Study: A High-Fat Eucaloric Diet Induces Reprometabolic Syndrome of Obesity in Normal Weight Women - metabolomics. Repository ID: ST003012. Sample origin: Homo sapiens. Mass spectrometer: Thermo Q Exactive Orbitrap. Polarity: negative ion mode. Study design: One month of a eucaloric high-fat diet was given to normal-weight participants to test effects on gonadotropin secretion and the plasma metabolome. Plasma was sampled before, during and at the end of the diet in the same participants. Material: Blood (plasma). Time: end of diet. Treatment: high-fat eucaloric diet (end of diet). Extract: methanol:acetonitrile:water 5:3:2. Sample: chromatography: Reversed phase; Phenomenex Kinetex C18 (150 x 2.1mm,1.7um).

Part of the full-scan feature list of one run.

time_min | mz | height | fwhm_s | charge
1.50 | 331.000 | 2.2e5 | 10 | -
1.50 | 464.960 | 8.4e4 | 7 | -
1.50 | 614.950 | 7.8e4 | 6 | -
1.50 | 682.939 | 6.9e4 | 4 | -
1.50 | 698.935 | 3.3e4 | 4 | -
1.50 | 462.950 | 2.7e4 | 10 | -
1.50 | 872.885 | 2.4e4 | 2 | -
1.50 | 221.121 | 2.2e4 | 2 | -
1.50 | 143.990 | 1.8e4 | 6 | -
1.50 | 126.055 | 1.7e4 | 4 | -
1.50 | 684.895 | 1.4e4 | 2 | -
1.51 | 562.957 | 1.8e5 | 7 | -
1.51 | 398.988 | 1.3e5 | 7 | -
1.51 | 630.946 | 9.5e4 | 5 | 1
1.51 | 480.991 | 7.7e4 | 7 | -
1.51 | 750.926 | 5.0e4 | 5 | -
1.51 | 832.929 | 4.1e4 | 4 | -
1.51 | 544.952 | 2.4e4 | 6 | -
1.51 | 141.033 | 2.2e4 | 3 | -
1.51 | 428.988 | 1.8e4 | 2 | -
1.52 | 712.950 | 5.0e4 | 5 | -
1.52 | 794.953 | 2.4e4 | 4 | -
1.52 | 890.969 | 2.2e4 | 3 | -
1.52 | 546.963 | 7.5e4 | 7 | -
1.53 | 710.969 | 5.8e4 | 4 | -
1.53 | 696.954 | 5.7e4 | 6 | -
1.53 | 846.944 | 3.8e4 | 6 | -
1.53 | 490.981 | 3.8e4 | 7 | -
1.53 | 806.988 | 2.8e4 | 3 | -
1.53 | 332.004 | 2.3e4 | 8 | -
1.53 | 576.973 | 2.5e5 | 8 | 1
1.53 | 478.975 | 6.4e4 | 8 | -
1.53 | 560.978 | 6.2e4 | 6 | -
1.53 | 726.966 | 5.5e4 | 6 | 1
1.53 | 764.941 | 5.4e4 | 6 | -
1.53 | 822.984 | 4.0e4 | 5 | -
1.53 | 340.990 | 2.5e4 | 9 | -
1.53 | 408.978 | 2.2e4 | 8 | -
1.53 | 295.089 | 1.9e4 | 5 | -
1.54 | 494.970 | 3.6e5 | 8 | 1
